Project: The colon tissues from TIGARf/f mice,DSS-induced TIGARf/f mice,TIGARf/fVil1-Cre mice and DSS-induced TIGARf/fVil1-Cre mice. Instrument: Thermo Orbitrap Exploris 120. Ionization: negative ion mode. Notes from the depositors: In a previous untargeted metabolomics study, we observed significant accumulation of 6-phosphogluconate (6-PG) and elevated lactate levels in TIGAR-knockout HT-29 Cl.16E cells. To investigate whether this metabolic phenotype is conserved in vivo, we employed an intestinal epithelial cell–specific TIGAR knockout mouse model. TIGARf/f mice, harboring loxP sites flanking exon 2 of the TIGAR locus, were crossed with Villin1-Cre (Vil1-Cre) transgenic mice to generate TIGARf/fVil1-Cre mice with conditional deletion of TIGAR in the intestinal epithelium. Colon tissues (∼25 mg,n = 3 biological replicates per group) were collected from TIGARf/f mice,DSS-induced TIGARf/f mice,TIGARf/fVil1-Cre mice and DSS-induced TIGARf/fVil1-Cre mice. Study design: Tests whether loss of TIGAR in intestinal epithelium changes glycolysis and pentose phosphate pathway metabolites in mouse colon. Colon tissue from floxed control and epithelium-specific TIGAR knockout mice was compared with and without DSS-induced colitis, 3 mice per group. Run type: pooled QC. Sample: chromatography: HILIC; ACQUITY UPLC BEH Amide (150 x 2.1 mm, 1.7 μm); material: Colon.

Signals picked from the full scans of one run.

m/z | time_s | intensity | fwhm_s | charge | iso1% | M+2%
520.9108 | 55 | 1.9e5 | 1 | - | - | -
483.1237 | 55 | 1.8e5 | 1 | - | - | -
446.9993 | 55 | 1.7e5 | 1 | - | - | -
596.3337 | 55 | 1.7e5 | 1 | - | - | -
323.2225 | 55 | 1.6e5 | 2 | - | - | -
621.3051 | 55 | 1.2e6 | 1 | 1 | 54 | 65
241.0878 | 55 | 1.1e6 | 1 | - | - | -
646.2967 | 55 | 9.0e5 | 1 | 1 | 54 | -
667.3316 | 55 | 8.7e5 | 1 | 1 | 61 | -
545.2950 | 55 | 8.5e5 | 3 | 1 | 40 | -
408.9199 | 55 | 7.8e5 | 1 | - | - | -
407.2474 | 55 | 6.7e5 | 1 | - | - | -
444.8782 | 55 | 6.4e5 | 1 | - | - | -
394.9043 | 55 | 6.2e5 | 1 | - | - | -
442.8810 | 55 | 5.7e5 | 1 | - | - | -
396.9017 | 55 | 5.2e5 | 1 | - | - | -
225.0252 | 55 | 4.8e5 | 3 | - | - | -
203.0021 | 55 | 4.5e5 | 2 | - | - | -
521.8896 | 55 | 4.4e5 | 1 | - | - | -
159.0819 | 55 | 4.0e5 | 3 | - | - | -
446.8755 | 55 | 3.7e5 | 1 | - | - | -
434.9804 | 55 | 3.7e5 | 1 | - | - | -
374.9590 | 55 | 3.4e5 | 1 | - | - | -
233.1035 | 55 | 3.3e5 | 1 | - | - | -
761.4123 | 55 | 3.2e5 | 1 | - | - | -
376.9557 | 55 | 3.0e5 | 1 | - | - | -
467.1282 | 55 | 3.0e5 | 1 | - | - | -
338.2245 | 55 | 2.8e5 | 1 | - | - | -
466.9445 | 55 | 2.6e5 | 1 | - | - | -
459.8973 | 55 | 2.1e5 | 1 | - | - | -
94.9905 | 55 | 1.6e5 | 1 | - | - | -
459.2780 | 55 | 8.1e5 | 1 | - | - | -
159.0851 | 55 | 7.7e5 | 2 | - | - | -
577.2332 | 55 | 7.6e5 | 1 | 1 | 36 | -
561.2867 | 55 | 4.1e5 | 1 | - | - | -
708.2908 | 55 | 3.4e5 | 1 | - | - | -
240.0591 | 55 | 3.3e5 | 3 | - | - | -
777.4079 | 55 | 3.2e5 | 1 | - | - | -
233.9714 | 56 | 1.2e6 | 2 | - | - | -
431.2466 | 56 | 8.3e5 | 1 | - | - | -
163.1089 | 56 | 7.8e5 | 2 | - | - | -
154.0146 | 56 | 4.3e5 | 1 | - | - | -
449.2030 | 56 | 4.1e5 | 1 | - | - | -
607.2535 | 56 | 1.2e6 | 2 | 1 | 39 | -
777.4833 | 56 | 9.4e5 | 2 | - | - | -
179.1077 | 56 | 7.6e5 | 2 | - | - | -
162.9824 | 56 | 7.0e5 | 2 | - | - | -
84.8090 | 56 | 6.9e5 | 1 | - | - | -
465.2295 | 56 | 6.3e5 | 2 | - | - | -
119.9470 | 56 | 4.0e5 | 4 | - | - | -
289.1811 | 56 | 3.4e5 | 1 | - | - | -
168.0315 | 56 | 1.2e6 | 1 | - | - | -
393.2492 | 56 | 8.3e5 | 2 | - | - | -
929.4577 | 56 | 8.3e5 | 1 | - | - | -
110.8131 | 56 | 7.2e5 | 2 | - | - | -
119.9938 | 56 | 6.7e5 | 2 | - | - | -
343.0253 | 56 | 6.7e5 | 1 | - | - | -
486.2523 | 56 | 6.0e5 | 1 | - | - | -
120.0316 | 56 | 5.0e5 | 104 | - | - | -
149.0096 | 56 | 5.0e5 | 2 | - | - | -
84.0091 | 56 | 4.2e5 | 2 | - | - | -
447.0636 | 56 | 5.2e5 | 2 | - | - | -
623.2262 | 56 | 4.2e5 | 2 | - | - | -
560.1873 | 56 | 3.5e5 | 1 | - | - | -
369.2059 | 56 | 2.6e5 | 3 | - | - | -
635.4793 | 57 | 1.1e6 | 1 | 1 | 32 | -
402.2316 | 57 | 1.0e6 | 1 | - | - | -
219.1754 | 57 | 7.1e5 | 2 | - | - | -
297.1860 | 57 | 5.9e5 | 1 | - | - | -
401.2001 | 57 | 5.7e5 | 1 | - | - | -
698.4745 | 57 | 4.7e5 | 1 | - | - | -
546.2200 | 57 | 4.3e5 | 2 | - | - | -
301.0138 | 57 | 3.9e5 | 3 | - | - | -
457.1879 | 57 | 1.2e6 | 1 | - | - | -
582.2412 | 57 | 9.8e5 | 2 | 1 | 48 | -
353.2143 | 57 | 7.8e5 | 3 | - | - | -
281.1579 | 57 | 6.9e5 | 1 | - | - | -
495.1729 | 57 | 6.4e5 | 1 | - | - | -
298.0469 | 57 | 4.8e5 | 1 | - | - | -
74.9908 | 57 | 3.2e5 | 1 | - | - | -
653.4054 | 57 | 2.9e5 | 1 | - | - | -
283.1705 | 57 | 1.1e6 | 1 | - | - | -
786.5084 | 57 | 9.2e5 | 2 | 1 | 63 | -
726.3015 | 57 | 9.1e5 | 2 | 1 | 57 | 40
519.2450 | 57 | 8.9e5 | 1 | 1 | 40 | -
827.1825 | 57 | 5.0e5 | 1 | - | - | -
565.3502 | 57 | 4.1e5 | 1 | - | - | -
279.1269 | 57 | 4.0e5 | 1 | - | - | -
555.2221 | 57 | 3.5e5 | 1 | - | - | -
157.1234 | 57 | 2.9e5 | 1 | - | - | -
92.0216 | 57 | 2.7e5 | 1 | - | - | -
154.9474 | 57 | 2.7e5 | 1 | - | - | -
162.9029 | 57 | 2.7e5 | 1 | - | - | -
699.2817 | 57 | 1.7e5 | 1 | - | - | -
469.2835 | 57 | 1.2e6 | 2 | - | - | -
182.0095 | 57 | 1.1e6 | 4 | - | - | -
255.0206 | 57 | 8.6e5 | 3 | - | - | -
390.2389 | 57 | 3.4e5 | 1 | - | - | -
124.9993 | 57 | 3.4e5 | 1 | - | - | -
190.8593 | 57 | 2.8e5 | 1 | - | - | -
